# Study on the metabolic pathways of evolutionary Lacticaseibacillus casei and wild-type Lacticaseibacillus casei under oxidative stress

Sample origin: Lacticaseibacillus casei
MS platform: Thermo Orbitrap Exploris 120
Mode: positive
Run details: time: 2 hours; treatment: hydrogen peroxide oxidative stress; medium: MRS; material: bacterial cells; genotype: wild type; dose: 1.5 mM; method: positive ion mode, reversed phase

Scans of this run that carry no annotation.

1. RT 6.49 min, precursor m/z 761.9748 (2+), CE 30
184.0733 100
185.0767 15
1199.6610 8
307.2628 5

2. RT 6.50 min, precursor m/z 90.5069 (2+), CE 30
44.0495 100

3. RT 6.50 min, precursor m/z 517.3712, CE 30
517.3708 100
517.5287 1
517.5752 1
517.1689 1
517.2091 1

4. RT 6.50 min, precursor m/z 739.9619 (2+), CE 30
306.2791 100
1155.6353 56
1199.6621 32
307.2622 31
1156.6388 21
1200.6636 13
309.2787 12
1461.8943 7
433.2318 7
434.2331 6
787.5193 6
743.4970 6
1432.9016 6
177.1120 5
337.2723 5
699.4606 5
1462.8864 5
308.2664 5
1241.7582 5
393.2097 4
481.2631 4

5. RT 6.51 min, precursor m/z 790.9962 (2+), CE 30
184.0733 100
1257.7043 80
307.2632 58
1301.7292 40
1258.7057 31
1302.7378 21
481.2633 19
185.0768 18
525.2900 15
437.2362 14
1243.6827 13
1563.9636 12
393.2083 11
177.1120 11
309.2766 10
1387.8505 10
261.1312 9
349.1820 9
605.5523 9
308.2592 9
186.0775 8
569.3121 8
699.4647 8
321.2789 8
1564.9622 8
1431.8645 7
917.4940 7
305.1570 7

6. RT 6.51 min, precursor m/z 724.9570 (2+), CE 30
1125.6260 100
1169.6528 80
307.2632 74
1126.6299 43
1431.8884 35
552.5336 31
1170.6478 29
552.3322 26
437.2325 24
608.3989 21
481.2612 20
306.2788 19
1432.8783 19
207.1025 16
496.2690 16
309.2783 15
393.2095 15
261.1310 14
1111.6102 13
349.1841 12
305.1572 12
525.2892 12
706.5944 11
308.2970 11
1255.7637 11
495.2711 10
551.3270 10
1112.6136 10

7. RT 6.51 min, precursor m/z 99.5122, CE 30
69.0333 100
58.0289 59
82.0651 48
58.9726 44
83.0856 40
53.0443 39

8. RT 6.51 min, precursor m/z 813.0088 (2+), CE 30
184.0733 100
1301.7321 18
552.5349 18
307.2634 13
1345.7625 9
1302.7313 8
185.0769 6
553.5388 5

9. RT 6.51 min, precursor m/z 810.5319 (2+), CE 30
184.0733 100
307.2631 22
264.2684 8
177.1120 6

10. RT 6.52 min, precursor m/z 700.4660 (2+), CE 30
307.2628 100
177.1118 29
327.2914 18
282.2784 17
309.2772 16
311.2941 16
308.2665 15
155.0703 14
682.6304 13
321.2795 13
599.2528 12
313.2735 11
664.6293 11
239.1487 11
655.3122 10
337.2729 10
195.1225 9
243.1228 9
306.2790 8
175.0966 8
149.1325 7
161.1322 7
263.2375 7
175.1490 7
264.2688 6
245.2271 6
219.1245 6
331.1755 5

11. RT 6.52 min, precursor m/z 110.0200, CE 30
110.0199 100
77.9987 62
87.0040 34
88.0042 30
78.9989 21
89.0083 18
42.0338 16
90.0083 8
68.9934 7
98.0136 7
82.9966 3
99.0131 3

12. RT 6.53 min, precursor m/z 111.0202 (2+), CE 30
90.5069 100
111.0201 68
99.5122 53
78.9989 40
88.0042 23
115.9640 11
83.9968 11
91.5046 9
138.9800 7
91.0089 7
131.5333 6
69.9936 6
133.9744 6
100.5098 5
100.0140 4

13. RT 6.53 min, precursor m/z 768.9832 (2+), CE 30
184.0733 100
1213.6740 42
307.2631 30
1257.7031 26
1214.6808 17
1258.7078 14
1199.6592 9
1519.9325 9
481.2624 7
393.2116 7
627.5351 7
437.2335 6
1520.9487 6
309.2781 6
321.2787 5
525.2866 5
177.1123 5
308.2668 5
1343.8365 5
185.0767 4
341.3054 4
1299.8184 4

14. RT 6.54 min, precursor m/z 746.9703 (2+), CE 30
184.0733 100
1169.6487 15
307.2628 11
1213.6749 9
605.5464 8
1170.6483 7
1214.6752 5
185.0767 4

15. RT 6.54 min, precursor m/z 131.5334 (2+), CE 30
111.0201 100
90.5069 68
99.5121 52
86.0964 31
131.5334 13
88.0042 11
112.0178 11
78.9989 9
111.5218 9
91.5046 7
100.5098 6

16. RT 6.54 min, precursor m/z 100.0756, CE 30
100.0757 100
59.0604 3

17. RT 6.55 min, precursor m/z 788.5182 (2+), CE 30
184.0733 100
307.2627 8
185.0768 7

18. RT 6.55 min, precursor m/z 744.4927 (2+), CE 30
184.0732 100
603.5340 30
307.2621 20
306.2795 7
177.1119 6
299.2590 6

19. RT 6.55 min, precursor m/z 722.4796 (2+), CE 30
307.2631 100
184.0733 64
306.2787 44
177.1122 25
309.2782 20
551.3275 18
185.0775 12
607.3896 11
308.2657 11
155.0702 11
495.2628 10
195.1227 10
321.2775 10
353.2654 10
239.1491 9
199.0955 9
287.1490 9
263.2369 7
310.2821 7
226.9224 6
161.1329 6
243.1209 6
289.2526 6
175.0967 6
163.1485 5
375.2012 5
226.9481 5
186.0774 5

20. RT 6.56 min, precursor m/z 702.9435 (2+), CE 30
339.2893 100
1081.5951 76
327.2895 69
1125.6227 64
299.2584 59
307.2632 52
1082.6011 36
1387.8544 34
1126.6292 32
313.2744 31
184.0732 31
1388.8457 20
561.4879 15
364.2585 15
309.2784 14
1067.5814 14
340.2912 14
437.2366 12
393.2095 11
481.2613 11
306.2793 10
349.1837 10
1068.5930 9
321.2790 9
308.2671 8
268.2646 8
253.2513 8
1255.7852 7

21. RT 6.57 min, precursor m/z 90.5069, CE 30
44.0494 100

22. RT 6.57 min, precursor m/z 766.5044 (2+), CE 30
307.2632 100
184.0733 56
177.1121 32
321.2788 23
309.2789 18
308.2651 16
155.0699 14
239.1487 11
195.1222 10
175.0962 10
461.2635 10
226.9377 8
287.1477 8
283.1733 7
243.1212 7
199.0962 6
331.1739 5
493.3825 5
310.2821 5
1508.9297 5
245.2268 5
151.0963 5
263.2368 5
163.1475 4
333.2777 4
327.2010 4

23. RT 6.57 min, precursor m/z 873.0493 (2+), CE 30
309.2787 100
1419.8018 41
874.5525 38
1420.8043 29
310.2804 20
525.2875 19
575.5030 19
1463.8571 16
481.2634 15
437.2365 14
569.3149 13
1464.8574 12
393.2095 12
1421.7869 11
1507.9320 11
576.5034 11
1551.9562 10
599.5056 10
1596.0132 9
613.3265 9
1552.9459 9
349.1833 8
692.6522 8
305.1573 8
693.6628 7
1508.9395 7
1375.8455 6
1597.0056 6

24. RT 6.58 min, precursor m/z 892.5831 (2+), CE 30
309.2787 100
310.2821 14
177.1119 12
305.2484 6
307.2636 4

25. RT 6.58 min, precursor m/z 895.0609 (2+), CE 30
309.2787 100
1463.8240 48
1464.8207 24
525.2885 20
481.2628 17
310.2820 17
1507.9027 15
569.3135 15
1551.9519 14
437.2365 13
1595.9818 12
349.1833 11
1508.8917 10
393.2090 8
1596.9907 8
1552.9575 7
1640.0039 7
613.3380 7
1641.0159 7
1375.8280 6
961.5245 6
319.2238 6
177.1119 6
1419.8552 6
305.1561 5
638.4816 5
1049.5674 5
1005.5451 5

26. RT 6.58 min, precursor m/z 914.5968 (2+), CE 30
309.2787 100
177.1121 14
310.2825 14
307.2612 4

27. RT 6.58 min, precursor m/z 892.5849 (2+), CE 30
309.2787 100
892.5973 33
177.1121 14
310.2823 13
305.2478 7
1740.0581 5
155.0699 4

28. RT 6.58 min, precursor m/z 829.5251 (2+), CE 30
829.5317 100
309.2787 28
1331.7490 13
1332.7524 9
184.0732 7
481.2628 6
310.2807 5
1375.8193 5
525.2901 5
1419.8901 4
437.2380 4
393.2090 3
569.3105 3
1463.9083 3
1420.8776 3
1376.8029 3
1464.9194 3
1333.7660 3
1508.9498 2
349.1843 2
1507.9047 2
648.6229 2
613.3412 2
177.1125 2
1243.7368 2
525.3815 2
305.1578 2
1155.6418 2

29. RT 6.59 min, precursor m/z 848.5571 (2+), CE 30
309.2787 100
667.6428 25
177.1121 16
310.2805 14
184.0731 10
668.6451 9
305.2480 6
186.0581 6
666.6392 5
1651.9944 5
307.2632 5
282.2786 4

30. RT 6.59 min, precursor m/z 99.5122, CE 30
69.0335 100
83.0857 61
58.0291 59
82.0651 48
62.9608 33
47.9187 30

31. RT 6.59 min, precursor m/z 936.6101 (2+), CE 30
309.2787 100
310.2820 14
936.6190 13
177.1119 12
305.2481 6

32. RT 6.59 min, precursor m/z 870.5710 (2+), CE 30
309.2787 100
177.1121 14
310.2820 13
184.0733 5
1696.0505 4
307.2605 4

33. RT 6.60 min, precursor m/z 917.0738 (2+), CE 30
309.2786 100
1507.8529 45
1508.8573 31
310.2823 20
525.2876 16
1551.9163 16
481.2625 15
918.5828 14
1552.9227 14
569.3147 13
437.2349 11
393.2088 11
1509.8584 9
1595.9843 9
1640.0078 9
1641.0079 9
613.3262 8
349.1833 8
1596.9830 7
1684.0559 6
305.1567 6
1419.8367 5
177.1120 5
1685.0273 5
1463.8792 5
1375.7794 5
1331.7489 5
1137.6353 4

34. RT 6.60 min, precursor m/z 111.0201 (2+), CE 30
90.5069 100
111.0202 69
99.5122 55
78.9989 40
88.0042 27
83.9967 12
115.9640 11
91.5046 10
138.9800 8
69.9936 7
131.5333 7
91.0088 6
133.9746 6
100.5097 5
100.0140 5
79.9967 4
97.9998 4

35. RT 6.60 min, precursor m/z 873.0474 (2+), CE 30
309.2787 100
1419.8007 45
1420.7982 27
1463.8635 20
575.5030 18
481.2633 15
310.2800 15
525.2883 15
1551.9589 12
1507.9366 12
1464.8722 11
437.2357 11
569.3148 11
692.6568 11
599.5026 10
1595.9863 8
349.1826 8
393.2084 8
1508.9388 7
613.3260 7
305.1582 6
1375.8473 6
1596.9906 6
1552.9642 6
1287.7448 5
576.5057 5
177.1121 5
1331.7639 5

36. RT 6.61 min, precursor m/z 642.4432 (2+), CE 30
311.2944 100
312.2987 14
623.6155 12
624.6066 11
282.2788 8
177.1119 7
309.2788 7
578.5879 5
155.0699 5
627.4240 5
300.2887 5
264.2680 4

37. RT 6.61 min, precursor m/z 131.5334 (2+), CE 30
111.0202 100
90.5069 74
99.5122 57
86.0964 35
131.5334 14
112.0178 12
88.0042 11
78.9989 11
111.5218 9
91.5046 9
100.5098 7
91.0089 5

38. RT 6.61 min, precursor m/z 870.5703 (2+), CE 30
309.2786 100
310.2820 19
177.1121 13

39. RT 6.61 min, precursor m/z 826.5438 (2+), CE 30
309.2787 100
184.0730 19
310.2818 14
177.1122 13
262.2522 8
264.2694 6
1608.0052 5
307.2608 4

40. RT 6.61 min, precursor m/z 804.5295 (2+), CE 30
309.2787 100
623.6159 24
184.0732 22
177.1123 17
310.2819 15
624.6202 10
305.2476 7
282.2786 5
1563.9523 5
300.2896 5
155.0701 5
239.1490 4
622.6143 4
521.2935 4
307.2625 4

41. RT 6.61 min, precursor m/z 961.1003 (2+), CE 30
309.2787 100
1595.9071 43
1596.9075 26
310.2823 19
1639.9850 14
525.2891 13
481.2626 12
437.2366 10
569.3116 10
1640.9850 10
1684.0441 9
1728.0547 9
613.3318 8
1463.8591 7
349.1822 7
1551.9484 7
177.1120 7
1685.0378 6
1772.0895 6
1507.8940 6
393.2104 6
745.5163 5
305.1573 5
701.4856 5
1419.8121 4
1729.0852 4
1875.1616 4
1552.9480 4

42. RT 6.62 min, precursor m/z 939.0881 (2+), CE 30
309.2787 100
1551.8789 46
1552.8804 27
310.2820 17
1595.9386 17
525.2881 13
481.2613 12
569.3113 12
1596.9530 10
393.2079 10
437.2354 10
1684.0427 9
1640.0067 8
613.3295 8
349.1829 7
1640.9937 7
1728.0739 7
1463.8530 6
1685.0144 6
1507.9022 6
745.5125 6
657.4788 5
177.1124 5
1375.7657 5
1419.7920 5
1729.0571 5
701.5068 5
305.1562 5

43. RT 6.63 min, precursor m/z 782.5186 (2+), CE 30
309.2787 100
184.0732 67
264.2687 17
177.1122 15
310.2819 14
307.2611 7
323.2952 7
599.4982 6
306.2489 4
1519.9216 4
305.2446 4

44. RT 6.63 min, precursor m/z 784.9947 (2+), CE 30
184.0733 100
309.2787 22
1243.6893 12
1244.6915 5
1287.7268 4

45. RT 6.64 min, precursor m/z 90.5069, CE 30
44.0495 100
72.0808 4

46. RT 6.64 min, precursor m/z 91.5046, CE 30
45.0529 100
67.4681 94
58.7470 75
51.4288 73
48.3543 67
63.5095 67
43.1063 65

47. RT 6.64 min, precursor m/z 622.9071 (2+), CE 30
311.2945 100
917.4920 76
918.4955 26
264.2684 20
312.2975 18
309.2785 17
133.0861 13
961.5161 11
1051.6743 10
1007.6525 9
604.6025 8
963.6221 8
785.4121 7
282.2790 7
1095.6953 6
300.2895 6
741.3952 6
697.3572 5
829.4408 5
962.5142 5
919.6047 5
1052.6775 4
310.2822 4

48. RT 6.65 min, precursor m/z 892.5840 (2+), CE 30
309.2787 100
310.2821 19
177.1121 12
892.5941 8

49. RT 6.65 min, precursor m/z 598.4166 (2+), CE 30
311.2943 100
133.0859 23
312.2974 15
177.1119 7
204.1018 5
155.0703 4

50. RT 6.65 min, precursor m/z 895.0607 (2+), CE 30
309.2787 100
1463.8248 52
1464.8237 27
1507.8843 18
310.2825 15
481.2624 13
525.2885 12
1508.8794 11
1551.9567 11
569.3172 10
1595.9912 9
437.2355 9
393.2095 9
613.3261 6
1596.9686 6
349.1834 6
1552.9478 6
1640.0216 6
701.4854 5
1419.8578 5
177.1119 5
1331.7354 4
1181.6852 4

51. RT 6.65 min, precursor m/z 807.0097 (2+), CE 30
309.2789 100
1287.7200 57
1288.7213 30
1331.7631 25
184.0734 25
310.2819 15
481.2615 14
1332.7714 14
1419.8840 13
525.2876 13
437.2353 12
1375.8535 11
1463.9089 9
393.2108 8
305.1566 8
569.3065 8
1420.8701 7
1464.8999 6
349.1834 6
1376.8630 5
1289.7206 5
1595.9614 5
1199.6503 5
1243.7190 5
177.1115 5
1155.6338 5
1111.6025 5
829.4371 5
